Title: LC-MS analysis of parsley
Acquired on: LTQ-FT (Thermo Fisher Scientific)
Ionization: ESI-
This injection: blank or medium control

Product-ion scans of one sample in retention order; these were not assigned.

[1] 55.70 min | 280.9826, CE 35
(97.0203 5)
(212.9105 2)
(218.8703 2)
(221.1975 5)
(235.1195 22)
(237.0524 51)
(239.1397 2)
(252.9901 12)
(263.2344 71)
(265.0788 100)

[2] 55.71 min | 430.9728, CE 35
(169.0238 16)
(219.0069 11)
(281.1008 19)
(298.8812 11)
(313.1440 12)
(333.2466 17)
(334.0095 11)
(338.3634 26)
(339.3477 14)
(357.1318 22)
(371.3205 17)
(385.1136 100)
(386.2289 42)
(387.1732 28)
(413.3750 85)
(414.3527 10)
(415.1210 10)
(420.8045 19)

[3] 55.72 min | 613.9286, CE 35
(385.3262 31)
(400.4116 100)
(456.4985 23)
(467.3043 37)
(467.9518 32)
(469.9501 34)
(476.8463 22)
(513.5909 37)
(535.2448 55)
(539.5659 38)
(545.9313 46)
(566.9932 36)
(568.0233 73)
(570.1329 78)
(581.1205 26)
(593.3201 22)
(595.2963 86)
(604.7108 37)

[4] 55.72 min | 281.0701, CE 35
(96.9858 2)
(189.9314 3)
(195.9256 4)
(213.0815 2)
(214.9413 3)
(221.1173 4)
(222.9932 5)
(235.0268 6)
(237.0447 90)
(241.2225 4)
(253.0536 6)
(261.0251 4)
(263.1490 64)
(265.2061 100)

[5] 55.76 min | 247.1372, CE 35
(229.1174 100)
(231.2355 2)

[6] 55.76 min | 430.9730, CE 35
(169.1196 50)
(257.1967 19)
(271.2717 37)
(280.9528 91)
(289.1555 17)
(299.3005 68)
(338.0317 21)
(367.2238 35)
(370.1081 25)
(371.4469 17)
(384.9188 100)
(386.2243 28)
(387.0410 53)
(395.0914 36)
(402.9800 25)
(411.1125 93)
(413.4189 58)
(422.9151 33)

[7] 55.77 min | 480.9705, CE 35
(168.8231 12)
(212.8664 13)
(280.8063 84)
(309.1800 37)
(330.8893 12)
(336.9351 11)
(349.0365 33)
(359.0780 17)
(375.2637 19)
(385.1913 27)
(391.3631 10)
(418.2517 9)
(435.2422 56)
(436.9992 100)
(444.0644 26)
(462.8587 41)
(471.5249 53)
(472.1938 13)

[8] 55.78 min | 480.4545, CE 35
(170.1556 12)
(274.8856 19)
(281.0755 25)
(331.1927 61)
(392.9696 31)
(396.6968 25)
(413.3212 37)
(422.0397 14)
(434.2719 100)
(435.2056 18)
(436.0497 25)
(437.1855 28)
(439.8618 17)
(444.1967 26)
(452.1645 19)
(462.4528 62)
(463.3849 47)
(471.4889 21)

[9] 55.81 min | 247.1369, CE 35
(229.1968 100)

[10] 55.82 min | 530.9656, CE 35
(243.1451 47)
(245.8626 24)
(281.0574 49)
(331.0101 23)
(381.0319 20)
(384.3327 15)
(441.0782 28)
(467.4374 15)
(470.0060 17)
(471.1592 15)
(483.8767 23)
(484.9888 57)
(486.6939 70)
(491.3082 18)
(495.1171 34)
(507.2958 15)
(512.5484 100)
(513.2251 68)

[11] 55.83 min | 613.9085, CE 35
(314.3525 21)
(414.8506 68)
(425.5165 15)
(441.2389 14)
(501.3035 31)
(523.6616 23)
(540.0690 100)
(558.6848 23)
(567.4910 31)
(568.6566 56)
(571.0626 44)
(577.9016 16)
(581.4528 55)
(586.7239 19)
(590.3713 28)
(593.4680 60)
(594.2322 20)
(605.7448 67)

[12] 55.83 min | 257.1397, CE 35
(87.0829 5)
(93.1276 3)
(111.1463 4)
(153.1438 5)
(169.1333 7)
(170.9532 3)
(175.0420 4)
(177.1078 28)
(195.1068 31)
(198.8525 4)
(210.9621 45)
(213.2541 63)
(221.1123 8)
(222.0326 2)
(226.9198 7)
(237.3003 7)
(239.2823 100)
(241.1508 43)
